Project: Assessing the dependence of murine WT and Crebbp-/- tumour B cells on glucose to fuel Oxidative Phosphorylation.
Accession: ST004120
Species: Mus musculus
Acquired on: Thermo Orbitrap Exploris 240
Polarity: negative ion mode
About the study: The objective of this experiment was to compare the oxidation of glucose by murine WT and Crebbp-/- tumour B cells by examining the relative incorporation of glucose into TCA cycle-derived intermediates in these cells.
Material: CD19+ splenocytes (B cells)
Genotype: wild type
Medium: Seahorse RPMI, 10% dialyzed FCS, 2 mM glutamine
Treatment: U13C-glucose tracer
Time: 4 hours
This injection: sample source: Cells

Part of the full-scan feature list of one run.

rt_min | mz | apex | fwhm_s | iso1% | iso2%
10.32 | 196.895 | 2.6e6 | 4 | - | -
10.32 | 272.883 | 1.1e6 | 4 | - | -
10.32 | 274.872 | 9.6e5 | 4 | - | -
10.32 | 195.906 | 8.3e5 | 4 | - | -
10.33 | 96.970 | 3.3e6 | 21 | - | -
10.36 | 96.960 | 6.1e6 | 7 | - | -
10.36 | 194.928 | 1.8e6 | 5 | - | -
10.36 | 174.937 | 1.3e6 | 10 | - | -
10.42 | 173.009 | 1.2e6 | 8 | 9 | -
10.46 | 96.960 | 3.9e6 | 11 | - | -
10.50 | 163.062 | 1.1e6 | 22 | - | -
10.57 | 194.906 | 6.3e6 | 4 | - | -
10.57 | 272.883 | 1.3e6 | 4 | - | -
10.57 | 195.906 | 1.1e6 | 4 | 8 | -
10.60 | 174.947 | 8.6e5 | 69 | - | -
10.60 | 170.997 | 8.2e5 | 173 | - | -
10.63 | 94.981 | 1.8e6 | 26 | - | -
10.66 | 96.970 | 2.6e6 | 5 | - | -
10.71 | 96.970 | 2.6e6 | 6 | - | -
10.73 | 94.981 | 1.7e6 | 4 | - | -
10.74 | 174.947 | 8.4e5 | 5 | - | -
10.76 | 166.054 | 1.9e6 | 31 | - | -
10.82 | 174.947 | 7.8e5 | 13 | - | -
10.86 | 194.906 | 4.3e6 | 4 | - | -
10.86 | 272.883 | 8.3e5 | 4 | - | -
10.86 | 195.906 | 7.0e5 | 4 | - | -
10.95 | 94.981 | 1.9e6 | 6 | - | -
11.02 | 94.981 | 1.9e6 | 5 | - | -
11.08 | 191.020 | 1.1e6 | 61 | - | -
11.08 | 163.062 | 1.1e6 | 14 | - | -
11.15 | 94.981 | 2.0e6 | 10 | - | -
11.16 | 96.970 | 2.0e6 | 16 | - | -
11.18 | 194.906 | 2.9e6 | 13 | - | -
11.23 | 166.054 | 2.0e6 | 28 | - | -
11.24 | 94.981 | 1.9e6 | 4 | - | -
11.28 | 94.981 | 2.1e6 | 5 | - | -
11.29 | 194.906 | 2.6e6 | 4 | - | -
11.31 | 163.062 | 1.0e6 | 6 | - | -
11.33 | 194.906 | 7.7e6 | 3 | - | -
11.33 | 272.883 | 1.3e6 | 4 | - | -
11.33 | 195.906 | 1.2e6 | 4 | 8 | -
11.36 | 96.970 | 1.7e6 | 13 | - | -
11.36 | 163.062 | 1.0e6 | 6 | - | -
11.37 | 94.981 | 2.0e6 | 7 | - | -
11.42 | 116.929 | 2.2e6 | 4 | - | -
11.42 | 272.883 | 7.8e5 | 4 | - | -
11.45 | 96.970 | 1.6e6 | 5 | - | -
11.45 | 172.958 | 6.8e5 | 32 | - | -
11.47 | 163.062 | 1.0e6 | 8 | - | -
11.52 | 166.054 | 2.0e6 | 10 | - | -
11.57 | 94.981 | 2.2e6 | 12 | - | -
11.60 | 194.906 | 3.8e6 | 6 | - | -
11.63 | 166.054 | 2.0e6 | 4 | - | -
11.63 | 116.929 | 1.5e6 | 5 | - | -
11.63 | 163.062 | 1.0e6 | 14 | - | -
11.71 | 94.981 | 2.2e6 | 6 | - | -
11.78 | 94.981 | 2.2e6 | 15 | - | -
11.81 | 116.929 | 1.1e6 | 4 | - | -
11.83 | 163.062 | 1.0e6 | 9 | - | -
11.86 | 194.906 | 1.8e6 | 7 | - | -
11.89 | 94.981 | 2.1e6 | 4 | - | -
11.91 | 172.958 | 8.7e5 | 27 | - | -
11.91 | 80.965 | 7.7e5 | 23 | - | -
11.95 | 166.054 | 2.0e6 | 11 | - | -
11.97 | 94.981 | 2.1e6 | 5 | - | -
11.97 | 96.970 | 1.3e6 | 14 | - | -
12.00 | 163.062 | 1.0e6 | 15 | - | -
12.02 | 194.906 | 1.3e6 | 7 | - | -
12.05 | 195.906 | 1.0e6 | 4 | 8 | -
12.05 | 272.883 | 8.0e5 | 4 | - | -
12.10 | 166.054 | 2.1e6 | 8 | - | -
12.16 | 80.965 | 7.8e5 | 34 | - | -
12.18 | 166.054 | 2.1e6 | 8 | - | -
12.20 | 172.958 | 9.8e5 | 20 | - | -
12.21 | 96.970 | 1.1e6 | 7 | - | -
12.24 | 194.906 | 1.2e6 | 5 | - | -
12.24 | 163.062 | 9.9e5 | 5 | - | -
12.28 | 116.929 | 7.7e5 | 12 | - | -
12.32 | 194.906 | 3.0e6 | 7 | - | -
12.41 | 194.906 | 1.2e6 | 4 | - | -
12.47 | 166.054 | 2.0e6 | 4 | - | -
12.49 | 194.906 | 9.9e5 | 4 | - | -
12.49 | 116.929 | 6.7e5 | 4 | - | -
12.54 | 194.906 | 4.5e6 | 4 | - | -
12.54 | 173.104 | 9.7e5 | 6 | - | -
12.54 | 195.906 | 7.2e5 | 4 | - | -
12.60 | 94.981 | 2.3e6 | 48 | - | -
12.60 | 172.958 | 1.1e6 | 27 | - | -
12.63 | 117.929 | 6.4e5 | 4 | - | -
12.71 | 194.906 | 4.9e6 | 4 | - | -
12.71 | 195.906 | 7.9e5 | 4 | 10 | -
12.75 | 166.054 | 2.1e6 | 18 | - | -
12.81 | 172.958 | 1.1e6 | 113 | - | -
12.85 | 194.906 | 3.1e6 | 4 | - | -
12.88 | 166.054 | 2.1e6 | 6 | - | -
12.91 | 94.981 | 2.2e6 | 13 | 1 | -
12.94 | 194.906 | 3.9e6 | 4 | - | -
12.98 | 94.981 | 2.2e6 | 5 | - | -
13.01 | 194.906 | 8.0e5 | 6 | - | -
13.03 | 166.054 | 2.1e6 | 6 | - | -
13.19 | 194.906 | 7.3e5 | 9 | - | -
13.35 | 166.054 | 2.0e6 | 15 | - | -
13.47 | 94.981 | 2.1e6 | 11 | - | -
13.50 | 166.054 | 2.0e6 | 15 | - | -
13.56 | 94.981 | 2.2e6 | 13 | - | -
13.58 | 194.906 | 4.2e6 | 4 | - | -
13.58 | 195.906 | 6.6e5 | 4 | 10 | -
13.71 | 166.054 | 2.0e6 | 9 | - | -
13.78 | 94.981 | 2.1e6 | 13 | - | -
13.78 | 163.062 | 9.4e5 | 6 | - | -
13.83 | 194.906 | 2.8e6 | 3 | - | -
13.83 | 163.062 | 9.5e5 | 19 | - | -
13.86 | 166.054 | 2.0e6 | 20 | - | -
13.89 | 94.981 | 2.1e6 | 15 | - | -
13.89 | 80.965 | 7.7e5 | 113 | - | -
14.00 | 94.981 | 2.0e6 | 4 | - | -
14.04 | 116.929 | 1.2e6 | 4 | - | -
14.09 | 94.981 | 2.0e6 | 6 | - | -
14.12 | 94.981 | 1.8e6 | 5 | - | -
14.14 | 163.062 | 9.4e5 | 7 | - | -
14.22 | 94.981 | 2.0e6 | 13 | - | -
14.25 | 166.054 | 1.9e6 | 19 | - | -
14.43 | 94.981 | 2.0e6 | 6 | - | -
14.44 | 163.062 | 9.2e5 | 9 | - | -
14.46 | 94.981 | 2.0e6 | 12 | - | -
14.51 | 166.054 | 1.9e6 | 8 | - | -
14.59 | 94.981 | 1.9e6 | 6 | - | -
14.74 | 94.981 | 1.9e6 | 8 | - | -
14.75 | 94.981 | 1.9e6 | 29 | - | -
14.85 | 94.981 | 1.8e6 | 3 | - | -
14.87 | 94.981 | 1.8e6 | 4 | - | -
14.93 | 163.062 | 1.0e6 | 12 | - | -
14.95 | 116.929 | 1.3e6 | 6 | - | -
14.98 | 163.062 | 1.0e6 | 8 | - | -
15.00 | 100.986 | 3.4e6 | 5 | - | -
15.00 | 194.906 | 1.6e6 | 6 | - | -
15.01 | 80.965 | 8.5e5 | 24 | - | -
15.04 | 188.939 | 4.1e6 | 4 | - | -
15.04 | 140.978 | 2.5e6 | 4 | - | -
15.04 | 184.968 | 2.5e6 | 4 | - | -
15.06 | 122.968 | 6.4e6 | 6 | - | -
15.07 | 228.932 | 2.1e7 | 4 | - | -
15.07 | 122.968 | 9.0e6 | 4 | - | -
15.12 | 228.927 | 6.4e5 | 7 | - | -
15.15 | 100.986 | 1.6e7 | 14 | - | -
15.15 | 665.779 | 2.2e6 | 20 | - | -
15.15 | 163.062 | 1.1e6 | 13 | - | -
15.16 | 188.939 | 2.1e7 | 6 | 3 | -
15.16 | 685.774 | 1.5e6 | 22 | 13 | -
15.16 | 738.756 | 1.4e6 | 22 | - | -
15.18 | 559.814 | 1.8e6 | 18 | - | -
15.18 | 484.850 | 1.7e6 | 10 | 6 | -
15.18 | 368.384 | 9.6e5 | 11 | 60 | -
15.20 | 228.932 | 6.5e7 | 12 | 3 | 2
15.20 | 162.960 | 4.7e7 | 13 | 1 | 1
15.20 | 400.868 | 3.7e7 | 10 | 5 | 2
15.20 | 294.904 | 2.9e7 | 11 | 4 | 2
15.20 | 122.968 | 2.6e7 | 10 | 1 | 1
15.20 | 268.924 | 1.5e7 | 12 | 3 | 2
15.20 | 440.860 | 1.3e7 | 10 | 5 | 3
15.20 | 140.978 | 1.0e7 | 14 | 1 | 1
15.20 | 312.914 | 1.0e7 | 12 | 4 | 3
15.20 | 184.968 | 1.0e7 | 9 | 2 | 2
15.20 | 166.957 | 1.0e7 | 11 | - | -
15.20 | 506.832 | 8.4e6 | 10 | 7 | 4
15.20 | 206.950 | 7.9e6 | 12 | 3 | 2
15.20 | 546.825 | 4.3e6 | 10 | 8 | -
15.20 | 202.079 | 3.8e6 | 13 | 14 | -
15.20 | 144.975 | 3.4e6 | 16 | 2 | 3
15.20 | 718.761 | 3.0e6 | 18 | - | -
15.20 | 96.988 | 1.6e6 | 9 | - | -
15.20 | 654.788 | 9.0e5 | 19 | 9 | -
15.20 | 378.886 | 7.8e5 | 10 | - | -
15.21 | 334.896 | 3.6e7 | 10 | 4 | 2
15.21 | 347.886 | 1.2e7 | 10 | 5 | -
15.21 | 367.882 | 1.0e7 | 10 | 6 | -
15.21 | 612.796 | 7.9e6 | 12 | 8 | -
15.21 | 824.725 | 4.7e6 | 15 | 11 | 6
15.21 | 632.793 | 1.5e6 | 20 | 13 | -
15.21 | 94.981 | 1.3e6 | 5 | - | -
15.21 | 771.743 | 1.3e6 | 22 | 12 | -
15.21 | 272.922 | 1.2e6 | 12 | - | -
15.21 | 348.387 | 1.1e6 | 11 | 55 | -
15.21 | 453.850 | 8.4e5 | 11 | 9 | -
15.23 | 100.986 | 1.6e7 | 10 | 2 | 1
15.23 | 80.012 | 2.7e6 | 18 | - | -
15.23 | 202.953 | 1.8e6 | 12 | - | -
15.23 | 314.900 | 1.7e6 | 12 | 6 | -
15.23 | 579.811 | 1.4e6 | 15 | - | -
15.23 | 401.369 | 1.0e6 | 9 | - | -
15.23 | 145.984 | 8.9e5 | 13 | - | -
15.23 | 683.439 | 7.1e5 | 21 | - | -
15.24 | 791.738 | 7.1e5 | 22 | 12 | -
15.24 | 754.082 | 6.5e5 | 21 | - | -
15.24 | 802.739 | 6.4e5 | 21 | - | -
15.32 | 80.965 | 9.2e5 | 33 | - | -
15.33 | 100.986 | 8.8e6 | 4 | - | -
15.36 | 163.062 | 1.1e6 | 5 | - | -
15.43 | 408.855 | 8.4e5 | 6 | 9 | -
15.46 | 416.842 | 1.4e6 | 7 | - | -
15.46 | 116.960 | 1.2e6 | 5 | - | -
15.46 | 350.870 | 8.6e5 | 8 | - | -
15.47 | 310.878 | 1.0e6 | 8 | 4 | 7
15.49 | 244.906 | 1.3e6 | 8 | 3 | 7
15.49 | 432.816 | 9.1e5 | 6 | 7 | 11
15.50 | 116.960 | 2.2e6 | 3 | - | -
15.50 | 204.913 | 1.2e6 | 13 | 3 | 6
15.52 | 326.852 | 7.6e5 | 10 | - | -
15.52 | 448.790 | 6.5e5 | 7 | 6 | 16
15.54 | 94.981 | 1.6e6 | 23 | - | -
15.54 | 138.942 | 8.8e5 | 15 | - | -
15.55 | 220.887 | 1.8e6 | 6 | - | -
15.55 | 260.880 | 1.0e6 | 21 | 2 | 14
15.58 | 342.825 | 7.2e5 | 18 | - | -
15.60 | 116.960 | 3.4e6 | 11 | 1 | 8
15.60 | 160.949 | 1.8e6 | 14 | 3 | 8
15.60 | 72.970 | 1.4e6 | 12 | - | -
15.60 | 236.861 | 1.2e6 | 6 | 3 | 22
15.60 | 139.976 | 9.7e5 | 13 | - | -
15.61 | 95.986 | 2.1e6 | 9 | 2 | 8
15.61 | 276.854 | 8.6e5 | 14 | 3 | 23
15.66 | 80.965 | 7.8e5 | 29 | - | -
15.69 | 94.981 | 1.7e6 | 5 | - | -
15.74 | 94.981 | 1.7e6 | 3 | - | -
15.74 | 163.062 | 9.3e5 | 11 | - | -
15.95 | 94.981 | 1.8e6 | 9 | - | -
15.99 | 94.981 | 1.8e6 | 4 | - | -
15.99 | 163.062 | 8.8e5 | 18 | - | -
16.02 | 194.906 | 1.3e6 | 4 | - | -
16.05 | 94.981 | 1.8e6 | 6 | - | -
16.09 | 166.054 | 1.7e6 | 14 | - | -
16.14 | 194.906 | 9.6e5 | 4 | - | -
16.17 | 80.965 | 7.1e5 | 4 | - | -
16.22 | 94.981 | 1.7e6 | 6 | - | -
16.24 | 194.906 | 1.4e6 | 4 | - | -
16.24 | 80.965 | 7.0e5 | 4 | - | -
16.30 | 94.981 | 1.8e6 | 8 | - | -
16.30 | 163.062 | 9.1e5 | 12 | - | -
16.33 | 166.054 | 1.8e6 | 15 | - | -
16.55 | 166.054 | 1.8e6 | 14 | - | -
16.58 | 163.062 | 8.5e5 | 13 | - | -
16.60 | 80.965 | 7.6e5 | 40 | - | -
16.65 | 94.981 | 1.8e6 | 25 | - | -
16.75 | 163.062 | 8.5e5 | 14 | - | -
16.84 | 166.054 | 1.9e6 | 18 | - | -
16.84 | 94.981 | 1.6e6 | 7 | - | -
16.91 | 94.981 | 1.7e6 | 6 | - | -
17.02 | 166.054 | 1.9e6 | 9 | - | -
17.06 | 94.981 | 1.7e6 | 4 | - | -
17.12 | 163.062 | 8.5e5 | 15 | - | -
17.22 | 94.981 | 1.7e6 | 6 | - | -
17.27 | 163.062 | 8.5e5 | 10 | - | -
17.29 | 166.054 | 1.9e6 | 10 | - | -
17.35 | 94.981 | 1.7e6 | 14 | - | -
17.63 | 116.929 | 6.9e5 | 4 | - | -
17.75 | 94.981 | 1.6e6 | 7 | - | -
17.80 | 166.054 | 2.0e6 | 36 | - | -
17.80 | 116.929 | 9.1e5 | 6 | - | -
17.85 | 94.981 | 1.6e6 | 6 | - | -
17.96 | 163.062 | 8.1e5 | 10 | - | -
17.99 | 94.981 | 1.6e6 | 5 | - | -
18.04 | 166.054 | 2.0e6 | 10 | - | -
18.04 | 80.965 | 7.2e5 | 11 | - | -
18.08 | 94.981 | 1.6e6 | 11 | - | -
18.13 | 163.062 | 8.1e5 | 6 | - | -
18.18 | 94.981 | 1.6e6 | 6 | - | -
18.21 | 163.062 | 8.1e5 | 19 | - | -
18.22 | 116.929 | 7.3e5 | 5 | - | -
18.36 | 166.054 | 2.1e6 | 32 | - | -
18.39 | 80.965 | 7.8e5 | 32 | - | -
18.54 | 163.062 | 7.9e5 | 7 | - | -
18.63 | 166.054 | 2.1e6 | 5 | - | -
18.66 | 94.981 | 1.5e6 | 16 | - | -
18.74 | 166.054 | 2.1e6 | 6 | - | -
18.79 | 94.981 | 1.5e6 | 4 | 1 | -
18.83 | 94.981 | 1.5e6 | 7 | - | -
18.86 | 80.965 | 7.8e5 | 18 | - | -
18.89 | 163.062 | 7.8e5 | 17 | - | -
18.93 | 166.054 | 2.1e6 | 12 | - | -
18.96 | 94.981 | 1.4e6 | 5 | - | -
19.03 | 94.981 | 1.7e6 | 4 | - | -
19.04 | 163.062 | 8.2e5 | 6 | - | -
19.12 | 94.981 | 2.2e6 | 7 | - | -
19.12 | 172.958 | 9.5e5 | 8 | - | -
19.12 | 80.965 | 8.9e5 | 10 | - | -
19.15 | 163.062 | 9.4e5 | 7 | - | -
19.19 | 80.965 | 9.4e5 | 9 | - | -
19.23 | 116.929 | 1.1e6 | 5 | - | -
19.23 | 81.046 | 7.9e5 | 9 | - | -
19.25 | 237.124 | 6.5e5 | 24 | - | -
19.26 | 94.981 | 2.3e6 | 24 | - | -
19.28 | 135.093 | 1.8e6 | 16 | - | -
19.28 | 172.958 | 1.2e6 | 9 | - | -
19.28 | 149.108 | 6.7e5 | 44 | - | -
19.28 | 170.997 | 6.4e5 | 22 | - | -
19.34 | 166.054 | 3.5e6 | 31 | - | -
19.34 | 172.958 | 1.3e6 | 7 | - | -
19.37 | 194.906 | 2.3e6 | 4 | - | -
19.37 | 81.046 | 1.4e6 | 8 | - | -
19.39 | 163.062 | 1.1e6 | 14 | - | -
19.42 | 94.981 | 1.8e6 | 6 | 1 | -
19.47 | 81.046 | 1.9e6 | 9 | - | -
19.47 | 94.981 | 1.8e6 | 4 | - | -
19.53 | 163.062 | 1.2e6 | 9 | - | -
19.68 | 166.054 | 3.4e6 | 13 | - | -
19.70 | 163.062 | 1.3e6 | 17 | - | -
19.74 | 80.965 | 7.9e5 | 10 | - | -
19.76 | 166.054 | 3.5e6 | 5 | - | -
19.86 | 94.981 | 1.9e6 | 23 | - | -
19.87 | 166.054 | 3.6e6 | 8 | - | -
19.90 | 135.093 | 1.9e6 | 31 | - | -
19.93 | 81.046 | 2.1e6 | 4 | - | -
19.93 | 149.108 | 6.9e5 | 9 | - | -
19.97 | 80.965 | 7.6e5 | 9 | - | -
20.06 | 166.054 | 3.9e6 | 11 | - | -
20.06 | 149.108 | 7.8e5 | 6 | - | -
20.12 | 80.965 | 7.6e5 | 10 | - | -
20.16 | 81.046 | 2.4e6 | 6 | - | -
20.17 | 149.108 | 7.9e5 | 8 | - | -
20.19 | 166.054 | 4.0e6 | 8 | - | -
20.19 | 81.046 | 2.6e6 | 4 | - | -
20.25 | 166.054 | 4.1e6 | 6 | - | -
20.25 | 94.981 | 1.9e6 | 26 | - | -
20.28 | 81.046 | 2.7e6 | 14 | - | -
20.28 | 135.093 | 2.3e6 | 7 | - | -
20.30 | 80.965 | 7.6e5 | 7 | - | -
20.38 | 166.054 | 4.2e6 | 10 | - | -
20.39 | 149.108 | 8.4e5 | 13 | - | -
20.42 | 200.119 | 6.4e5 | 34 | - | -
20.52 | 81.046 | 2.6e6 | 14 | - | -
20.52 | 94.981 | 1.8e6 | 9 | - | -
20.54 | 135.093 | 2.3e6 | 17 | - | -
20.54 | 186.104 | 9.7e5 | 100 | - | -
20.69 | 166.054 | 4.3e6 | 14 | - | -
20.74 | 80.965 | 7.5e5 | 10 | - | -
20.76 | 94.981 | 1.7e6 | 18 | - | -
20.77 | 135.093 | 2.3e6 | 15 | - | -
20.79 | 81.046 | 2.6e6 | 6 | - | -
20.80 | 186.104 | 1.0e6 | 15 | - | -
20.82 | 149.108 | 8.2e5 | 13 | - | -
20.84 | 81.046 | 2.6e6 | 6 | - | -
20.87 | 166.054 | 4.6e6 | 11 | - | -
20.87 | 237.124 | 6.8e5 | 68 | - | -
20.91 | 81.046 | 2.6e6 | 27 | - | -
20.91 | 80.965 | 7.7e5 | 7 | - | -
20.95 | 163.062 | 1.4e6 | 60 | - | -
20.96 | 166.054 | 4.5e6 | 6 | - | -
21.03 | 135.093 | 2.2e6 | 23 | - | -
21.03 | 149.108 | 8.2e5 | 12 | - | -
21.03 | 80.965 | 7.6e5 | 8 | - | -
21.03 | 169.098 | 6.8e5 | 105 | - | -
21.04 | 94.981 | 1.6e6 | 27 | - | -
21.07 | 237.124 | 7.2e5 | 74 | - | -
21.15 | 166.054 | 4.6e6 | 10 | - | -
21.15 | 186.104 | 9.3e5 | 10 | - | -
21.20 | 149.108 | 7.9e5 | 6 | - | -
21.21 | 166.054 | 4.7e6 | 8 | - | -
21.23 | 169.098 | 6.8e5 | 5 | - | -
21.25 | 80.965 | 8.1e5 | 10 | - | -
21.26 | 186.104 | 9.6e5 | 9 | - | -
21.31 | 149.108 | 7.5e5 | 7 | - | -
21.33 | 81.046 | 2.5e6 | 12 | - | -
21.34 | 166.054 | 4.8e6 | 5 | - | -
21.34 | 80.965 | 7.8e5 | 14 | - | -
21.36 | 186.104 | 9.3e5 | 19 | - | -
21.36 | 169.098 | 7.0e5 | 8 | - | -
21.42 | 135.093 | 2.1e6 | 16 | - | -
21.42 | 169.098 | 7.2e5 | 6 | - | -
21.44 | 149.108 | 7.2e5 | 6 | - | -
21.50 | 166.054 | 4.9e6 | 10 | - | -
21.50 | 169.098 | 6.7e5 | 4 | - | -
21.51 | 149.108 | 7.2e5 | 6 | - | -
21.58 | 81.046 | 2.3e6 | 9 | - | -
21.61 | 80.965 | 8.0e5 | 6 | - | -
21.63 | 149.108 | 6.8e5 | 13 | - | -
21.66 | 169.098 | 7.2e5 | 9 | - | -
21.67 | 94.981 | 1.4e6 | 19 | - | -
21.69 | 186.104 | 8.7e5 | 6 | - | -
21.74 | 135.093 | 1.9e6 | 12 | - | -
21.75 | 186.104 | 8.9e5 | 10 | - | -
21.77 | 166.054 | 5.0e6 | 21 | - | -
21.77 | 81.046 | 2.2e6 | 6 | - | -
21.85 | 149.108 | 6.7e5 | 6 | - | -
21.86 | 169.098 | 7.3e5 | 9 | - | -
21.91 | 149.108 | 6.9e5 | 8 | - | -
21.93 | 166.054 | 5.0e6 | 4 | - | -
21.94 | 135.093 | 2.0e6 | 41 | - | -
21.96 | 80.965 | 8.3e5 | 26 | - | -
21.97 | 81.046 | 2.2e6 | 8 | - | -
22.00 | 166.054 | 5.2e6 | 6 | - | -
22.00 | 186.104 | 9.4e5 | 8 | - | -
22.10 | 166.054 | 5.1e6 | 7 | - | -
22.10 | 81.046 | 2.2e6 | 7 | - | -
22.13 | 80.965 | 7.6e5 | 5 | - | -
22.13 | 169.098 | 7.4e5 | 9 | - | -
22.13 | 149.108 | 6.6e5 | 24 | - | -
22.29 | 80.965 | 8.1e5 | 9 | - | -
22.30 | 237.124 | 7.4e5 | 38 | - | -
22.35 | 80.965 | 7.9e5 | 4 | - | -
22.41 | 81.046 | 2.0e6 | 4 | - | -
22.44 | 169.098 | 7.2e5 | 6 | - | -
22.48 | 186.104 | 8.9e5 | 39 | - | -
22.52 | 166.054 | 5.7e6 | 25 | - | -
22.52 | 169.098 | 7.5e5 | 9 | - | -
22.60 | 80.965 | 8.1e5 | 14 | - | -
22.67 | 166.054 | 5.3e6 | 9 | - | -
22.67 | 169.098 | 7.4e5 | 10 | - | -
22.78 | 166.054 | 5.3e6 | 6 | - | -
22.81 | 169.098 | 7.7e5 | 7 | - | -
22.87 | 81.046 | 2.1e6 | 6 | - | -
22.89 | 166.054 | 5.5e6 | 7 | - | -
